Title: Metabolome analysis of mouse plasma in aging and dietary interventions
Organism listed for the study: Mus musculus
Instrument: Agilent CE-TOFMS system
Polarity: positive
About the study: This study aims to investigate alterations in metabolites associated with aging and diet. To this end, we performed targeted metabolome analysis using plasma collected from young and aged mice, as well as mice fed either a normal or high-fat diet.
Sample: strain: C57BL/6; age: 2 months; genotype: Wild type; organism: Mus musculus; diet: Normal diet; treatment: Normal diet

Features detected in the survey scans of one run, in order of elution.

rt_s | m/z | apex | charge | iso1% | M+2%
1363 | 101.009 | 2.4e3 | - | - | -
1364 | 67.266 | 2.7e3 | - | - | -
1365 | 97.211 | 2.4e3 | - | - | -
1366 | 67.025 | 3.1e3 | - | - | -
1366 | 101.013 | 2.5e3 | - | - | -
1367 | 66.653 | 4.3e3 | - | - | -
1367 | 117.010 | 2.9e3 | - | - | -
1368 | 182.033 | 3.2e3 | - | - | -
1369 | 66.225 | 8.5e3 | - | - | -
1371 | 116.986 | 5.0e3 | - | - | -
1371 | 93.050 | 4.4e3 | - | - | -
1371 | 165.008 | 2.8e3 | - | - | -
1371 | 64.020 | 2.3e3 | - | - | -
1371 | 67.475 | 2.3e3 | - | - | -
1371 | 68.021 | 4.0e3 | - | - | -
1371 | 67.025 | 3.2e3 | - | - | -
1372 | 135.028 | 3.9e3 | - | - | -
1372 | 66.738 | 3.8e3 | - | - | -
1373 | 153.035 | 7.6e3 | - | - | -
1373 | 152.047 | 3.9e3 | - | - | -
1373 | 203.078 | 3.0e3 | - | - | -
1375 | 129.033 | 1.1e4 | - | - | -
1375 | 67.228 | 2.7e3 | - | - | -
1375 | 267.228 | 2.4e3 | - | - | -
1375 | 64.016 | 2.6e3 | - | - | -
1375 | 182.038 | 2.6e3 | - | - | -
1376 | 129.029 | 1.1e4 | - | - | -
1377 | 65.893 | 1.0e4 | - | - | -
1377 | 67.275 | 2.5e3 | - | - | -
1378 | 66.188 | 1.2e4 | - | - | -
1378 | 67.408 | 2.6e3 | - | - | -
1381 | 66.710 | 4.1e3 | - | - | -
1381 | 67.162 | 3.1e3 | - | - | -
1381 | 267.234 | 2.4e3 | - | - | -
1383 | 66.286 | 7.2e3 | - | - | -
1383 | 162.995 | 3.6e3 | - | - | -
1383 | 68.018 | 4.1e3 | - | - | -
1385 | 66.512 | 4.9e3 | - | - | -
1385 | 67.025 | 3.2e3 | - | - | -
1385 | 87.081 | 2.4e3 | - | - | -
1386 | 129.029 | 1.1e4 | - | - | -
1387 | 65.986 | 8.7e3 | - | - | -
1387 | 66.324 | 6.5e3 | - | - | -
1387 | 59.050 | 2.8e3 | - | - | -
1387 | 97.203 | 2.5e3 | - | - | -
1387 | 66.681 | 4.1e3 | - | - | -
1388 | 101.009 | 2.6e3 | - | - | -
1389 | 165.015 | 3.0e3 | - | - | -
1389 | 116.996 | 5.1e3 | - | - | -
1391 | 93.051 | 3.9e3 | - | - | -
1391 | 68.023 | 3.9e3 | - | - | -
1391 | 251.073 | 2.7e3 | - | - | -
1393 | 385.290 | 2.4e3 | - | - | -
1396 | 68.019 | 3.8e3 | - | - | -
1396 | 251.079 | 2.5e3 | - | - | -
1397 | 97.172 | 7.8e3 | - | - | -
1397 | 83.149 | 2.9e3 | - | - | -
1398 | 116.996 | 5.3e3 | - | - | -
1398 | 66.493 | 5.2e3 | - | - | -
1398 | 101.009 | 2.8e3 | - | - | -
1398 | 87.084 | 2.4e3 | - | - | -
1399 | 66.756 | 4.0e3 | - | - | -
1399 | 182.033 | 3.0e3 | - | - | -
1399 | 101.012 | 2.8e3 | - | - | -
1399 | 165.015 | 3.0e3 | - | - | -
1399 | 487.365 | 2.8e3 | - | - | -
1400 | 162.990 | 4.2e3 | - | - | -
1400 | 93.050 | 3.5e3 | - | - | -
1400 | 201.117 | 2.4e3 | - | - | -
1400 | 67.432 | 2.3e3 | - | - | -
1401 | 66.926 | 3.2e3 | - | - | -
1401 | 66.709 | 4.1e3 | - | - | -
1402 | 385.297 | 2.5e3 | - | - | -
1403 | 129.033 | 1.1e4 | - | - | -
1403 | 66.653 | 4.3e3 | - | - | -
1404 | 297.245 | 2.6e3 | - | - | -
1404 | 97.202 | 2.3e3 | - | - | -
1404 | 64.951 | 2.3e3 | - | - | -
1406 | 66.277 | 7.0e3 | - | - | -
1406 | 68.997 | 5.5e3 | - | - | -
1406 | 165.008 | 2.7e3 | - | - | -
1407 | 135.024 | 3.2e3 | - | - | -
1409 | 162.995 | 3.5e3 | - | - | -
1409 | 66.029 | 8.6e3 | - | - | -
1409 | 66.709 | 4.2e3 | - | - | -
1409 | 251.079 | 2.5e3 | - | - | -
1410 | 93.053 | 3.7e3 | - | - | -
1411 | 66.851 | 3.6e3 | - | - | -
1413 | 183.211 | 2.5e3 | - | - | -
1415 | 66.338 | 6.6e3 | - | - | -
1415 | 267.228 | 2.2e3 | - | - | -
1416 | 64.975 | 2.5e3 | - | - | -
1417 | 51.106 | 2.3e3 | - | - | -
1417 | 66.860 | 3.4e3 | - | - | -
1418 | 251.073 | 2.8e3 | - | - | -
1420 | 297.239 | 2.7e3 | 1 | 23 | -
1421 | 107.072 | 3.5e3 | - | - | -
1421 | 153.031 | 7.6e3 | - | - | -
1421 | 66.752 | 3.8e3 | - | - | -
1421 | 67.257 | 2.8e3 | - | - | -
1422 | 487.366 | 2.8e3 | - | - | -
1423 | 93.050 | 4.6e3 | - | - | -
1423 | 101.009 | 2.7e3 | - | - | -
1423 | 165.015 | 2.9e3 | - | - | -
1424 | 65.958 | 9.3e3 | - | - | -
1424 | 66.931 | 3.2e3 | - | - | -
1425 | 66.371 | 6.3e3 | - | - | -
1425 | 487.358 | 3.2e3 | - | - | -
1426 | 182.033 | 3.2e3 | - | - | -
1426 | 183.216 | 2.6e3 | - | - | -
1427 | 64.895 | 2.3e3 | - | - | -
1427 | 162.995 | 3.3e3 | - | - | -
1428 | 116.996 | 5.5e3 | - | - | -
1428 | 162.991 | 4.1e3 | - | - | -
1429 | 201.112 | 2.4e3 | - | - | -
1429 | 66.408 | 6.0e3 | - | - | -
1431 | 83.149 | 2.6e3 | - | - | -
1432 | 55.037 | 1.0e4 | - | - | -
1434 | 487.366 | 2.6e3 | 1 | 30 | -
1435 | 66.742 | 3.9e3 | - | - | -
1435 | 66.024 | 8.8e3 | - | - | -
1435 | 66.813 | 3.7e3 | - | - | -
1435 | 51.106 | 2.3e3 | - | - | -
1437 | 66.230 | 7.9e3 | - | - | -
1437 | 84.962 | 3.1e3 | - | - | -
1438 | 66.672 | 4.1e3 | - | - | -
1438 | 297.245 | 2.7e3 | - | - | -
1439 | 66.390 | 5.9e3 | - | - | -
1439 | 311.254 | 4.9e3 | - | - | -
1440 | 66.465 | 5.2e3 | - | - | -
1440 | 68.017 | 4.0e3 | - | - | -
1440 | 101.009 | 2.3e3 | - | - | -
1441 | 87.080 | 2.7e3 | - | - | -
1442 | 65.996 | 8.6e3 | - | - | -
1442 | 66.319 | 6.6e3 | - | - | -
1442 | 165.008 | 2.6e3 | - | - | -
1443 | 66.182 | 1.2e4 | - | - | -
1444 | 107.072 | 3.4e3 | - | - | -
1445 | 66.160 | 1.3e4 | - | - | -
1445 | 164.984 | 2.2e3 | - | - | -
1447 | 182.038 | 2.7e3 | - | - | -
1447 | 84.076 | 2.3e3 | - | - | -
1447 | 67.455 | 2.3e3 | - | - | -
1448 | 65.911 | 9.6e3 | - | - | -
1448 | 162.990 | 4.0e3 | - | - | -
1448 | 64.018 | 3.0e3 | - | - | -
1449 | 65.818 | 1.2e4 | - | - | -
1449 | 165.008 | 2.8e3 | - | - | -
1449 | 297.245 | 2.3e3 | - | - | -
1449 | 129.029 | 1.0e4 | - | - | -
1451 | 67.389 | 2.4e3 | - | - | -
1451 | 425.219 | 6.8e3 | - | - | -
1452 | 67.209 | 3.0e3 | - | - | -
1452 | 64.979 | 2.7e3 | - | - | -
1453 | 66.804 | 4.0e3 | - | - | -
1453 | 129.033 | 1.0e4 | - | - | -
1453 | 66.955 | 3.1e3 | - | - | -
1453 | 68.072 | 2.7e3 | - | - | -
1455 | 66.160 | 1.2e4 | - | - | -
1455 | 93.052 | 4.3e3 | - | - | -
1455 | 162.991 | 3.6e3 | - | - | -
1455 | 67.474 | 2.2e3 | - | - | -
1456 | 68.013 | 3.7e3 | - | - | -
1457 | 68.997 | 5.4e3 | - | - | -
1458 | 64.984 | 2.5e3 | - | - | -
1458 | 68.081 | 2.4e3 | - | - | -
1459 | 162.995 | 3.6e3 | - | - | -
1460 | 129.029 | 1.1e4 | - | - | -
1460 | 65.893 | 1.0e4 | - | - | -
1461 | 66.441 | 5.4e3 | - | - | -
1461 | 183.211 | 2.4e3 | - | - | -
1462 | 66.531 | 4.8e3 | - | - | -
1463 | 65.874 | 1.0e4 | - | - | -
1463 | 182.038 | 2.6e3 | - | - | -
1464 | 66.775 | 4.0e3 | - | - | -
1464 | 97.202 | 2.3e3 | - | - | -
1466 | 107.072 | 3.1e3 | - | - | -
1466 | 83.149 | 2.7e3 | - | - | -
1467 | 66.926 | 3.4e3 | - | - | -
1469 | 64.021 | 3.0e3 | - | - | -
1469 | 165.015 | 2.7e3 | - | - | -
1471 | 65.996 | 8.9e3 | - | - | -
1471 | 129.033 | 9.4e3 | - | - | -
1471 | 425.212 | 6.3e3 | - | - | -
1471 | 251.073 | 2.8e3 | - | - | -
1472 | 107.069 | 3.9e3 | - | - | -
1473 | 66.229 | 9.0e3 | - | - | -
1473 | 68.075 | 2.6e3 | - | - | -
1474 | 162.990 | 4.2e3 | - | - | -
1474 | 66.978 | 3.1e3 | - | - | -
1477 | 116.996 | 5.4e3 | - | - | -
1477 | 66.756 | 3.9e3 | - | - | -
1477 | 182.038 | 2.5e3 | - | - | -
1477 | 203.078 | 2.7e3 | - | - | -
1478 | 67.199 | 3.1e3 | - | - | -
1478 | 87.080 | 2.8e3 | - | - | -
1479 | 425.219 | 6.8e3 | - | - | -
1480 | 66.837 | 3.5e3 | - | - | -
1480 | 107.072 | 3.3e3 | - | - | -
1480 | 297.238 | 2.7e3 | - | - | -
